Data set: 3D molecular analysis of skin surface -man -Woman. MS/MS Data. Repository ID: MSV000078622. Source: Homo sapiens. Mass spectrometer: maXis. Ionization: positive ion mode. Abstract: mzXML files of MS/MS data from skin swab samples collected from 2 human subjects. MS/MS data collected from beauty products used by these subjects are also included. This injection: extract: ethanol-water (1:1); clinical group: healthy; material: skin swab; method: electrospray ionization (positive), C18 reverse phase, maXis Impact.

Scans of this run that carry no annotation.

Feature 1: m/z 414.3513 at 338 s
mz,intensity
145.0527,41
263.1352,48
280.2727,57
306.1164,46
312.1345,39
325.2825,41
327.2848,45
330.1532,67
343.7343,45
357.2016,63
372.1884,52
374.1812,47
397.1231,47
397.2461,53
399.3153,40
411.2364,82
412.2346,100
414.3531,43

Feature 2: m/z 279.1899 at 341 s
mz,intensity
95.0842,24
97.1013,41
114.9586,37
132.1035,34
135.1122,30
145.0168,26
165.8255,25
170.0602,37
207.0601,22
235.2100,36
236.9866,32
248.1501,42
261.1858,34
263.1643,29
277.1034,29
277.1820,34
277.2857,34
279.1928,100

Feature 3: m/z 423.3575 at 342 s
mz,intensity
107.0902,23
133.1049,18
191.1472,28
214.9692,19
218.9380,20
303.9341,24
320.2947,100
321.3045,25
336.0920,18
339.1893,18
350.9706,25
361.9491,19
380.2302,28
392.7138,25
407.2122,22
414.2217,23
421.2505,31
423.3579,45

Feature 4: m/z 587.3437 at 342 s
mz,intensity
193.0918,61
211.0800,54
223.0740,56
247.1606,60
278.1746,55
354.2292,54
364.0876,51
392.7138,66
397.2277,62
399.2399,100
428.1524,62
495.3180,65
527.2817,51
528.0131,51
551.3306,55
568.3718,51
569.3243,77
585.3882,62

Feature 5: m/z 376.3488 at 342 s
mz,intensity
111.0787,13
132.1126,16
143.0679,13
169.1220,17
248.2411,16
253.1439,13
255.2343,17
256.2449,15
269.2491,26
340.3301,16
347.1633,14
353.1775,16
358.2482,12
359.3414,18
359.6696,14
361.1923,12
374.3265,100
376.3512,46

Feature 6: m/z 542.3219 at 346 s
mz,intensity
135.0023,24
138.0918,27
171.0999,27
211.1278,26
269.9321,29
284.1711,28
338.2335,25
341.2229,27
357.1606,24
385.7098,30
393.2149,26
480.4698,27
483.2426,24
498.4856,27
508.4925,25
520.6130,27
521.3397,25
542.3199,100

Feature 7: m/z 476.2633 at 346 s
mz,intensity
88.0883,25
113.1035,30
130.8940,30
184.0794,27
218.9587,26
238.1462,25
255.2525,34
303.1919,43
307.9474,26
386.9889,30
387.1690,32
389.1137,32
393.1676,25
419.1086,26
448.3063,26
462.2592,30
474.4125,31
476.2644,100

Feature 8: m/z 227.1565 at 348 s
mz,intensity
121.1071,8
155.1155,49
158.0990,42
169.0471,47
169.0807,11
174.0593,5
185.9879,54
186.9541,26
190.7760,32
201.9802,49
203.1046,31
205.1033,42
208.1010,50
223.1008,30
225.1177,36
225.1416,11
227.1542,100

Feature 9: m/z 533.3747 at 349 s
mz,intensity
168.8426,31
220.1499,32
241.1590,32
247.1073,28
340.1501,38
345.2081,38
395.2101,31
416.5050,27
423.2251,28
424.4829,28
472.7232,29
477.3252,28
484.8547,34
495.3355,30
498.3475,36
502.1576,30
531.3593,30
533.3792,100

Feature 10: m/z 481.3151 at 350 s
mz,intensity
123.0486,42
155.1080,39
238.0386,45
292.0208,41
347.1891,41
351.1271,40
393.2344,52
412.1827,40
421.3408,40
423.2333,45
434.2517,40
460.3440,52
463.7877,49
471.5168,44
479.2493,47
479.2866,47
479.3330,44
481.3118,100

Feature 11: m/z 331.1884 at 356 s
mz,intensity
111.0766,10
138.1011,8
147.1213,7
153.1267,8
213.9870,11
223.1750,12
245.7984,8
254.2375,8
270.2231,9
276.1536,8
289.1559,19
295.2538,9
313.1868,18
314.1852,10
329.1598,7
329.1851,7
329.3439,8
331.1887,100

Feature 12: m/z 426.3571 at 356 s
mz,intensity
95.0513,14
113.0188,14
119.0854,13
177.0070,18
209.0897,15
248.1314,11
265.2184,11
293.2124,14
307.2608,32
308.2791,14
318.7440,16
325.3545,15
341.1089,13
341.2081,12
401.2585,14
420.5152,12
424.2945,17
426.3574,100
